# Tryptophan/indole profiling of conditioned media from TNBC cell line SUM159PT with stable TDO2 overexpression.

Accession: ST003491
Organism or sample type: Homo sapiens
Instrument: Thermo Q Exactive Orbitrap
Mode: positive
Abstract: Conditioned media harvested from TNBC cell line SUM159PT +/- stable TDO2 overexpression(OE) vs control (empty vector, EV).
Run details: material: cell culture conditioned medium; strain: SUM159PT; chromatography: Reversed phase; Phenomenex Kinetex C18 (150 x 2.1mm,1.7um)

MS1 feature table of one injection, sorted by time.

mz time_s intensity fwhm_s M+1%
492.921 38 4.3e5 1 -
737.284 38 4.3e5 2 -
376.731 38 4.2e5 2 -
260.814 38 4.2e5 2 -
550.880 38 4.2e5 1 -
428.699 38 4.2e5 1 -
460.938 38 4.0e5 2 -
280.847 38 3.9e5 3 -
488.654 38 3.8e5 1 -
579.126 38 3.7e5 2 -
318.773 38 3.7e5 1 -
170.092 38 3.5e5 2 -
270.797 38 3.5e5 2 -
728.750 38 3.5e5 1 -
313.017 38 3.4e5 2 -
271.964 38 3.4e5 3 -
402.980 38 3.4e5 2 -
102.055 38 3.3e5 4 -
155.043 38 3.2e5 3 -
132.065 38 3.0e5 2 -
460.986 38 3.0e5 3 -
414.960 38 3.0e5 2 -
380.998 38 2.9e5 2 -
496.915 38 2.8e5 1 -
492.648 38 2.8e5 1 -
438.957 38 2.7e5 2 -
726.753 38 2.5e5 1 -
381.046 38 2.3e5 4 -
282.844 38 2.3e5 3 -
212.839 38 2.3e5 2 -
248.998 38 2.3e5 3 -
106.050 38 2.2e5 1 -
150.112 38 2.2e5 1 -
634.814 38 2.2e5 2 -
416.957 38 2.2e5 2 -
557.144 38 2.2e5 2 -
515.139 38 2.1e5 1 -
388.711 38 2.1e5 2 -
750.732 38 2.0e5 1 -
214.836 38 2.0e5 2 -
358.999 38 1.9e5 2 -
578.853 38 1.9e5 2 -
152.032 38 1.9e5 4 -
518.945 38 1.8e5 2 -
515.160 38 1.8e5 1 -
446.670 38 1.7e5 1 -
338.805 38 1.7e5 2 -
637.085 38 1.7e5 1 -
451.120 38 1.7e5 2 -
398.761 38 1.7e5 1 -
306.957 38 1.6e5 2 -
407.156 38 1.6e5 2 -
520.942 38 1.6e5 2 -
579.050 38 1.5e5 1 -
639.082 38 1.5e5 1 -
386.714 38 1.5e5 2 -
329.923 38 1.4e5 1 -
472.918 38 1.4e5 1 -
538.980 38 1.4e5 2 -
581.122 38 1.3e5 2 -
366.912 38 1.3e5 1 -
328.756 38 1.3e5 1 -
754.999 38 1.3e5 1 -
462.985 38 1.2e5 4 -
115.086 38 1.2e5 2 -
308.954 38 1.2e5 3 -
753.002 38 1.1e5 1 -
154.880 38 8.4e4 2 -
104.110 39 6.3e5 2 -
492.845 39 5.3e5 2 -
134.117 39 4.8e5 3 -
214.006 39 4.8e5 4 -
496.839 39 4.5e5 2 -
258.110 39 4.2e5 2 -
603.203 39 3.9e5 3 -
241.031 39 3.7e5 3 -
134.045 39 3.6e5 3 -
84.044 39 3.6e5 4 -
133.061 39 3.2e5 3 -
380.922 39 3.1e5 2 -
425.060 39 2.7e5 3 -
668.794 39 2.5e5 1 -
342.205 39 2.4e5 1 -
552.800 39 2.2e5 2 -
322.963 39 2.2e5 2 -
151.048 39 2.1e5 4 -
481.022 39 2.0e5 3 -
122.071 39 1.8e5 1 -
390.708 39 1.8e5 1 -
674.981 39 1.5e5 2 -
540.977 39 1.3e5 2 -
429.138 39 1.2e5 2 -
509.078 39 1.1e5 1 -
452.104 39 1.1e5 2 -
298.179 39 1.1e5 2 -
474.086 39 8.8e4 1 -
352.164 39 5.1e5 2 -
104.113 39 1.1e5 3 -
106.086 39 8.5e4 3 -
104.111 39 4.1e5 3 -
